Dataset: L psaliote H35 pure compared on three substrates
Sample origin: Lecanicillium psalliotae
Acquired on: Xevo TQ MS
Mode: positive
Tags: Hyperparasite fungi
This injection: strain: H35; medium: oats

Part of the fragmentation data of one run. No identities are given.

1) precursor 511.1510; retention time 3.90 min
496.2664: 22 | 496.2105: 17 | 496.1472: 21 | 496.0970: 18 | 495.2739: 35
495.2495: 15 | 495.2089: 29 | 494.2812: 20 | 494.1841: 30 | 494.1567: 22
493.2988: 17 | 493.2607: 18 | 493.1615: 31 | 493.1101: 18 | 479.1530: 19
465.1247: 16 | 463.0694: 20 | 452.1842: 21 | 450.1705: 19 | 420.1430: 20
409.1440: 17 | 403.2103: 19 | 398.1197: 100 | 325.1735: 17 | 321.1540: 18
314.1020: 21

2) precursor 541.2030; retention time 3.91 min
525.2262: 31 | 524.2089: 36 | 524.1421: 18 | 523.2195: 41 | 523.1969: 30
523.1458: 25 | 522.2415: 23 | 507.2903: 17 | 499.3018: 48 | 452.1383: 26
445.1325: 21 | 428.0874: 20 | 428.0715: 35 | 410.2513: 62 | 404.0931: 19
402.1022: 21 | 389.0813: 19 | 385.1234: 23 | 384.1444: 100 | 362.0854: 17
348.0883: 18 | 348.0619: 24 | 347.0509: 21 | 346.0414: 20 | 345.0642: 41
250.1113: 20 | 109.0630: 31

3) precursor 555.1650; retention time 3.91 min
540.2635: 15 | 539.2385: 20 | 538.2776: 15 | 538.1525: 19 | 537.1684: 66
515.1511: 18 | 515.1267: 18 | 513.2866: 17 | 455.1858: 34 | 442.2354: 16
425.1322: 15 | 424.2007: 20 | 416.1184: 33 | 399.1078: 15 | 391.1414: 20
390.1551: 23 | 390.1380: 100 | 379.0813: 16 | 354.0900: 16 | 346.2161: 15
345.0693: 18 | 339.0884: 14 | 336.0814: 15 | 280.0637: 32 | 248.0913: 31
184.0719: 19 | 140.0689: 16 | 86.0977: 38

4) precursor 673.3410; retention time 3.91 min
673.3416: 100 | 658.2329: 3 | 657.2253: 3 | 656.2412: 2 | 655.2994: 3
655.2383: 3 | 644.2390: 3 | 633.2394: 3 | 632.2570: 3 | 632.2097: 2
613.1882: 2 | 599.2441: 3 | 598.1920: 2 | 588.2397: 3 | 566.1954: 2
560.2381: 4 | 556.2116: 4 | 467.2367: 2 | 406.1505: 2 | 405.1490: 2
366.1360: 2 | 365.0566: 4 | 364.0463: 3 | 358.1127: 2 | 353.1300: 2
346.0770: 3 | 336.1593: 3 | 314.1049: 2 | 154.0839: 3 | 111.0807: 2
86.0982: 2

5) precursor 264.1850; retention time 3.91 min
250.1350: 36 | 249.1579: 59 | 248.0932: 39 | 247.1486: 59 | 246.1552: 38
245.1301: 42 | 239.1464: 35 | 239.1133: 36 | 239.0753: 36 | 237.1630: 43
237.1228: 76 | 226.0454: 58 | 223.1476: 100 | 221.1360: 48 | 220.1230: 38
211.1155: 44 | 209.1326: 65 | 207.1218: 40 | 207.0300: 37 | 155.0859: 45
154.0888: 36

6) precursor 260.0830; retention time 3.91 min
246.1021: 52 | 245.1267: 60 | 245.1099: 43 | 245.0394: 51 | 243.1423: 53
243.0359: 89 | 242.0453: 54 | 241.1277: 52 | 221.1309: 43 | 220.9764: 43
219.0522: 60 | 218.1112: 52 | 217.0875: 50 | 189.1240: 49 | 180.0648: 100
179.9506: 78 | 163.1165: 41 | 161.0627: 54 | 154.0883: 88 | 146.0769: 41
136.0523: 43 | 135.0480: 55

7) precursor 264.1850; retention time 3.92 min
264.1839: 100 | 250.1384: 29 | 250.1012: 36 | 249.1652: 56 | 248.0584: 26
247.1459: 60 | 246.1470: 31 | 245.1250: 26 | 239.1418: 31 | 237.1028: 25
236.1652: 24 | 226.0395: 75 | 223.1169: 30 | 222.1337: 24 | 221.1333: 30
220.0746: 47 | 208.0898: 31 | 207.1180: 24 | 207.0539: 50 | 195.1164: 38
194.1052: 27

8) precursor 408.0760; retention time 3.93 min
392.1101: 8 | 390.0964: 18 | 381.1140: 19 | 380.1129: 100 | 362.1024: 6
324.1254: 10 | 296.0968: 7 | 291.0494: 14 | 273.0384: 8 | 268.0982: 10
263.0557: 11 | 245.0448: 8 | 235.0598: 5 | 207.0277: 14 | 111.0552: 5

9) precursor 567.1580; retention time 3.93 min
549.1578: 2 | 548.1597: 5 | 521.1591: 3 | 520.1617: 7 | 504.1288: 3
502.1524: 2 | 474.1531: 2 | 435.0705: 5 | 397.0880: 5 | 396.0785: 10
395.0763: 38 | 369.0911: 7 | 368.0842: 26 | 367.0810: 100 | 366.0760: 7
351.0851: 9 | 350.0753: 2 | 349.0715: 4 | 341.1042: 4 | 340.0876: 3
339.0872: 11 | 338.0779: 5 | 325.0694: 10 | 324.0620: 15 | 323.0935: 6
323.0561: 8 | 321.0767: 2 | 310.0786: 3 | 309.0738: 5 | 299.0894: 3
297.0741: 7 | 296.0643: 2 | 295.0598: 2 | 172.0964: 8 | 154.0863: 7
86.0976: 3

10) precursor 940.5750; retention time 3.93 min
827.4402: 7 | 708.4116: 6 | 612.3604: 23 | 611.3539: 62 | 594.3500: 19
593.3413: 58 | 584.3658: 18 | 583.3602: 54 | 567.3289: 11 | 566.3348: 7
565.3456: 9 | 549.3528: 17 | 517.2601: 9 | 516.2599: 25 | 499.2787: 6
499.2318: 6 | 498.2686: 32 | 481.2560: 4 | 480.2597: 23 | 470.2744: 7
425.2754: 21 | 408.2678: 7 | 407.2641: 23 | 397.2838: 5 | 383.2057: 5
331.1846: 19 | 330.1800: 100 | 312.1916: 23 | 295.1837: 7 | 294.1812: 43
288.1323: 8 | 233.1277: 30 | 216.1021: 14 | 211.1431: 13 | 183.1493: 21
70.0675: 7

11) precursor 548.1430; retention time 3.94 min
532.3002: 27 | 532.1577: 29 | 530.2828: 34 | 529.3420: 25 | 505.1697: 25
504.1652: 77 | 503.1417: 26 | 502.1485: 36 | 490.1599: 24 | 449.0882: 36
435.0725: 100 | 433.1505: 23 | 395.0853: 33 | 367.0851: 47 | 351.0865: 34
341.0976: 24 | 323.0966: 26 | 309.0713: 32 | 297.0749: 26 | 245.1345: 33
242.1223: 24 | 217.1371: 55 | 192.0702: 24 | 154.0887: 37 | 135.0468: 23
120.0840: 44

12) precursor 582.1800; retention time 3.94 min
567.1751: 6 | 565.2452: 4 | 564.2794: 7 | 551.1868: 5 | 543.1614: 5
451.3073: 27 | 450.3060: 100 | 425.3097: 6 | 425.1008: 6 | 413.0753: 5
397.3183: 9 | 397.1419: 5 | 396.0792: 8 | 395.0769: 25 | 367.0813: 22
339.0815: 11 | 327.0885: 6 | 326.2460: 9 | 312.2277: 9 | 259.2073: 5
253.2232: 5 | 227.1766: 6 | 213.1586: 21 | 199.1788: 6 | 185.1642: 17
160.1379: 9 | 152.0557: 16 | 86.0959: 17 | 72.0822: 5

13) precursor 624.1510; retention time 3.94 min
624.1579: 41 | 608.2773: 16 | 608.2199: 15 | 607.2891: 24 | 607.2274: 16
606.1479: 33 | 584.2067: 18 | 565.3104: 15 | 531.1492: 16 | 510.2071: 17
493.2589: 30 | 465.0759: 13 | 455.0921: 16 | 454.1331: 13 | 454.0711: 100
439.0412: 16 | 427.0820: 53 | 425.0656: 21 | 397.0481: 17 | 385.0790: 16
381.0843: 23 | 377.1143: 13 | 357.0788: 22 | 341.0547: 13 | 337.0662: 15
336.1917: 15 | 318.1807: 15 | 120.0806: 19

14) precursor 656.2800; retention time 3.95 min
656.2798: 100 | 596.2634: 1

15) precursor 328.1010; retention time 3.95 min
299.2109: 7 | 299.1357: 8 | 298.1317: 100 | 289.1266: 3 | 280.1207: 3
275.1294: 5 | 269.1263: 4 | 268.1219: 46 | 259.1144: 2 | 257.1191: 4
245.1179: 3 | 238.1102: 7

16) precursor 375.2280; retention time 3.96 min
359.2209: 9 | 359.1710: 20 | 359.1315: 9 | 358.1276: 16 | 357.2550: 11
357.2216: 11 | 357.0760: 11 | 346.1599: 29 | 344.2339: 23 | 343.2393: 100
333.2151: 13 | 318.0607: 9 | 305.1883: 9 | 304.1801: 30 | 293.1483: 21
276.2119: 11 | 275.2104: 44 | 274.2019: 24 | 261.1928: 9 | 209.0749: 13
208.0941: 10 | 204.1227: 30 | 192.0999: 14

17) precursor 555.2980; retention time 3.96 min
539.2875: 23 | 539.2452: 23 | 538.2059: 16 | 537.1609: 16 | 515.3159: 25
513.2794: 22 | 509.1949: 15 | 503.2141: 15 | 477.2218: 19 | 442.2312: 48
398.2057: 16 | 384.1055: 100 | 346.2077: 15 | 341.1759: 20 | 329.1859: 34
324.0865: 20 | 323.0879: 25 | 307.0978: 22 | 299.2005: 17 | 194.1175: 26
184.0753: 25 | 144.0836: 15 | 120.0817: 58 | 86.0979: 24

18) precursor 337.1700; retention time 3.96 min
323.2021: 45 | 323.1057: 68 | 321.1181: 59 | 320.2579: 80 | 319.2062: 61
319.1778: 42 | 318.2444: 91 | 313.1153: 58 | 312.1182: 70 | 311.1984: 54
311.0956: 86 | 309.0807: 70 | 298.0794: 42 | 294.2423: 100 | 291.1801: 56
281.1953: 47 | 276.9669: 100 | 257.0278: 62 | 251.1378: 45 | 249.0932: 50
245.1510: 44 | 187.0768: 51

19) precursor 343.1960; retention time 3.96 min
328.2030: 20 | 328.1171: 22 | 328.0814: 17 | 327.1969: 37 | 327.0485: 25
325.1799: 36 | 314.0566: 20 | 313.1427: 27 | 309.1859: 16 | 304.1188: 65
301.0759: 44 | 282.2014: 17 | 274.1686: 77 | 273.1589: 19 | 259.1440: 19
243.1856: 17 | 242.1766: 39 | 197.0494: 21 | 193.1091: 17 | 192.0999: 60
180.1005: 100 | 175.1190: 17 | 174.1182: 64 | 173.0978: 20 | 165.0907: 20
151.1008: 29

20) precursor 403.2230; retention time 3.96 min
388.2349: 40 | 388.0902: 35 | 387.2585: 27 | 387.2298: 100 | 386.2581: 30
384.1720: 27 | 365.1901: 28 | 364.1327: 40 | 363.1812: 34 | 363.0614: 30
362.0583: 32 | 320.0638: 27 | 287.1350: 30 | 276.0542: 29 | 265.1455: 29
256.1310: 27 | 244.0808: 28 | 232.1702: 28 | 230.0480: 61

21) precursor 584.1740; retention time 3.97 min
584.1656: 53 | 568.2359: 33 | 567.3113: 36 | 566.2129: 83 | 565.2043: 59
553.1456: 32 | 543.1684: 38 | 540.2475: 45 | 525.1681: 38 | 483.1602: 43
482.1560: 36 | 410.1549: 32 | 397.0840: 36 | 395.0746: 99 | 392.0793: 34
369.0936: 51 | 367.0774: 43 | 351.0864: 52 | 327.0863: 38 | 312.2299: 49
213.1589: 100 | 199.1466: 67 | 185.1676: 63 | 171.1500: 34 | 160.1335: 71
86.0973: 82

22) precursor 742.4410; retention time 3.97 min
517.2621: 7 | 516.2607: 22 | 510.3076: 3 | 500.2343: 2 | 499.2337: 4
471.2388: 2 | 332.1852: 2 | 331.1844: 20 | 330.1816: 100 | 284.1388: 3
256.1432: 3 | 234.1301: 3 | 233.1282: 24 | 217.1061: 2 | 216.1022: 17
199.1797: 3 | 159.0918: 12 | 132.0810: 3 | 86.0968: 3 | 70.0657: 3

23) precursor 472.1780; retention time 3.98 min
457.3042: 9 | 457.2824: 8 | 455.2752: 20 | 455.2313: 5 | 454.2723: 11
454.1892: 8 | 453.3086: 5 | 453.2707: 25 | 437.2689: 6 | 434.0233: 6
433.1952: 34 | 396.1451: 12 | 341.0996: 7 | 328.0841: 5 | 321.1833: 5
309.1839: 7 | 303.1694: 6 | 301.1819: 7 | 301.1284: 21 | 301.1025: 10
300.1218: 100 | 297.1513: 5 | 279.1698: 5 | 265.1536: 9 | 237.1199: 5
180.0669: 6 | 137.0589: 9 | 135.0451: 6 | 109.0658: 5 | 95.0492: 9

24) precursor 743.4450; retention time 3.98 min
517.2640: 9 | 516.2614: 20 | 510.3080: 3 | 499.2336: 5 | 332.1840: 3
331.1852: 26 | 330.1813: 100 | 284.1407: 4 | 256.1437: 3 | 234.1330: 5
233.1288: 29 | 217.1050: 3 | 216.1024: 24 | 199.1809: 2 | 160.0959: 3
159.0920: 13 | 132.0804: 3 | 86.0963: 3 | 70.0653: 3

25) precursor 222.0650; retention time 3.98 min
209.0937: 12 | 208.0242: 9 | 207.1236: 8 | 207.0587: 9 | 207.0327: 11
206.1092: 27 | 206.0872: 13 | 206.0437: 12 | 205.0490: 8 | 204.0280: 8
203.0753: 10 | 197.1337: 10 | 196.1079: 11 | 195.1168: 25 | 194.0555: 8
193.0977: 15 | 193.0384: 8 | 183.9358: 21 | 183.1125: 13 | 182.1000: 10
182.0524: 8 | 181.9908: 12 | 180.0609: 10 | 179.0569: 27 | 175.0489: 9
169.0716: 12 | 165.0550: 8 | 151.0391: 13 | 141.9574: 55 | 113.9652: 17
107.0531: 8 | 97.9688: 100

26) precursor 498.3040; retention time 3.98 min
483.2968: 28 | 483.1777: 17 | 482.2977: 31 | 482.2455: 18 | 482.1722: 22
481.2383: 25 | 480.3040: 25 | 480.1754: 15 | 479.3302: 21 | 470.1157: 15
460.1990: 15 | 454.0877: 19 | 386.1758: 20 | 329.0636: 16 | 324.1272: 23
311.2052: 31 | 293.1863: 17 | 273.2184: 36 | 227.1717: 56 | 212.1270: 33
199.1807: 74 | 194.1202: 33 | 160.1326: 46 | 135.0481: 15 | 86.0964: 100

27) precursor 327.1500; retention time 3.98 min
313.1526: 51 | 312.2512: 23 | 311.1973: 12 | 310.1914: 15 | 310.0773: 33
309.1841: 66 | 309.0770: 100 | 299.0559: 7 | 298.1315: 32 | 297.1247: 10
294.2363: 7 | 291.1730: 14 | 285.1601: 24 | 285.1049: 16 | 281.2658: 10
281.1902: 10 | 281.1457: 8 | 280.2645: 36 | 280.1520: 9 | 253.0853: 7
216.1033: 20 | 195.0528: 10 | 167.0618: 13 | 147.1147: 7 | 120.0831: 10

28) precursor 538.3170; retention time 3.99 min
523.2047: 66 | 521.1675: 17 | 520.1678: 16 | 508.1199: 26 | 497.2808: 17
496.2164: 19 | 495.2332: 15 | 494.2279: 21 | 492.1611: 15 | 481.1338: 21
480.1263: 90 | 466.0708: 14 | 464.1164: 14 | 464.0968: 12 | 463.1055: 100
438.0728: 17 | 434.1547: 14 | 424.1051: 13 | 395.0830: 13 | 384.1429: 93
382.1502: 22 | 381.1422: 49 | 367.0821: 33 | 358.1694: 13 | 346.1263: 16
339.0807: 16 | 338.2275: 14 | 331.0801: 25 | 284.0877: 15 | 70.0637: 16

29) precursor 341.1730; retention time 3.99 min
327.1968: 24 | 326.2700: 62 | 325.1767: 13 | 324.2912: 26 | 323.2084: 13
323.1927: 12 | 323.0915: 22 | 323.0562: 21 | 309.1853: 12 | 301.0835: 16
301.0700: 30 | 299.0882: 12 | 298.2737: 55 | 298.1547: 100 | 298.0801: 19
297.0744: 23 | 296.1373: 37 | 295.1136: 14 | 286.0333: 13 | 281.1878: 20
280.2648: 55 | 269.0805: 12 | 267.1761: 14 | 207.0961: 14 | 179.0800: 14

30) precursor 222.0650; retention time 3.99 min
210.1047: 13 | 209.1253: 7 | 207.1161: 16 | 206.1093: 33 | 206.0446: 9
203.0307: 10 | 197.0991: 14 | 195.1171: 16 | 193.0881: 10 | 192.0965: 8
183.9341: 16 | 183.1161: 18 | 183.0373: 19 | 182.1068: 17 | 182.0935: 7
181.1011: 14 | 179.0847: 18 | 179.0240: 10 | 167.0847: 14 | 165.0573: 8
155.0807: 9 | 142.9112: 12 | 141.9583: 73 | 140.0152: 9 | 113.9618: 19
97.9691: 100 | 96.9731: 7
